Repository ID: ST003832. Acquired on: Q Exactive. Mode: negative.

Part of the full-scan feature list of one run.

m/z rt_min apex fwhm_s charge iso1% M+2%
390.017 9.31 6.3e4 23 - - -
377.010 9.31 5.5e4 6 - - -
392.065 9.31 4.2e5 6 - - -
534.082 9.31 3.3e5 4 - - -
557.059 9.31 3.2e5 6 1 9 -
456.087 9.31 2.8e5 4 - - -
542.065 9.33 8.1e4 29 - - -
572.059 9.33 6.4e4 19 1 47 -
587.029 9.33 5.5e4 17 - - -
425.087 9.33 3.8e4 7 - - -
357.028 9.34 4.0e5 4 - - -
418.093 9.36 6.8e4 13 - - -
573.018 9.36 5.0e4 17 - - -
579.041 9.38 4.1e4 19 - - -
571.055 9.39 5.0e5 16 - - -
375.014 9.39 4.2e5 9 - - -
351.233 9.39 4.0e5 6 - - -
311.063 9.39 3.9e5 4 - - -
559.023 9.41 4.0e4 16 - - -
374.054 9.41 5.1e5 4 - - -
357.028 9.41 3.3e5 4 - - -
351.029 9.43 1.4e5 9 - - -
565.038 9.43 1.4e5 26 - - -
419.010 9.43 9.6e4 26 - - -
436.025 9.43 7.6e4 29 - - -
422.101 9.43 7.6e4 15 - - -
423.079 9.43 6.7e4 10 - - -
577.033 9.43 5.5e4 15 - - -
254.006 9.43 3.9e4 17 - - -
386.113 9.44 3.8e5 4 - - -
364.042 9.44 3.6e5 9 - - -
347.026 9.44 3.4e5 4 - - -
682.134 9.46 4.3e4 13 - - -
292.068 9.48 4.6e4 20 - - -
551.057 9.48 3.8e4 12 - - -
377.009 9.48 3.8e4 7 - - -
455.086 9.51 5.0e5 15 - - -
351.087 9.51 3.1e5 19 - - -
348.063 9.53 4.4e5 13 - - -
306.064 9.53 4.0e5 3 - - -
421.081 9.53 3.2e5 6 - - -
361.059 9.53 3.1e5 13 - - -
543.061 9.53 2.6e5 22 - - -
454.090 9.53 2.4e5 4 - - -
506.055 9.55 6.4e4 10 - - -
688.115 9.55 5.6e4 10 - - -
657.129 9.55 5.0e4 7 - - -
406.069 9.55 4.5e4 22 - - -
328.059 9.56 4.0e5 10 1 8 -
635.147 9.56 3.8e5 8 1 24 7
254.992 9.56 3.5e5 9 - - -
407.065 9.56 3.4e5 9 - - -
376.007 9.56 3.1e5 28 - - -
248.973 9.56 2.9e5 4 - - -
390.050 9.56 2.7e5 6 - - -
346.047 9.56 2.3e5 18 - - -
613.165 9.58 3.7e5 9 1 22 12
490.095 9.58 1.1e5 9 - - -
288.067 9.58 7.9e4 13 - - -
481.102 9.58 7.9e4 9 - - -
503.083 9.58 3.8e4 9 - - -
374.053 9.58 2.8e5 6 - - -
521.133 9.58 2.6e5 4 - - -
272.089 9.58 2.4e5 12 1 9 -
526.073 9.58 1.8e5 7 - - -
315.012 9.58 1.8e5 4 - - -
321.047 9.58 1.8e5 4 - - -
379.070 9.58 1.5e5 4 - - -
366.041 9.58 1.4e5 4 - - -
390.081 9.60 3.8e5 13 1 9 -
309.082 9.60 1.4e5 18 - - -
449.076 9.60 5.1e4 22 - - -
412.064 9.60 4.1e4 7 - - -
362.048 9.61 4.6e5 4 - - -
408.059 9.61 2.6e5 19 - - -
256.236 9.61 2.5e5 4 - - -
483.111 9.61 1.9e5 4 - - -
394.078 9.61 1.7e5 4 - - -
359.073 9.61 1.5e5 4 - - -
359.224 9.61 1.4e5 4 - - -
88.004 9.63 4.4e5 74 - - -
161.046 9.63 2.9e5 7 - - -
76.970 9.65 2.2e5 22 - - -
375.015 9.65 1.7e5 4 - - -
72.993 9.65 1.6e5 32 - - -
536.128 9.65 1.5e5 12 1 9 -
567.030 9.65 1.1e5 4 - - -
489.143 9.67 6.7e4 13 - - -
149.046 9.68 1.7e5 6 - - -
395.053 9.68 1.5e5 6 - - -
277.145 9.68 1.4e5 6 - - -
322.079 9.68 1.3e5 4 - - -
373.028 9.68 1.3e5 6 - - -
556.108 9.68 1.0e5 15 - - -
293.176 9.68 9.3e4 4 - - -
394.080 9.68 9.0e4 4 - - -
193.036 9.70 4.1e5 12 - - -
152.535 9.70 3.6e5 13 - - -
505.144 9.70 2.7e5 8 1 26 -
98.025 9.70 2.5e5 93 - - -
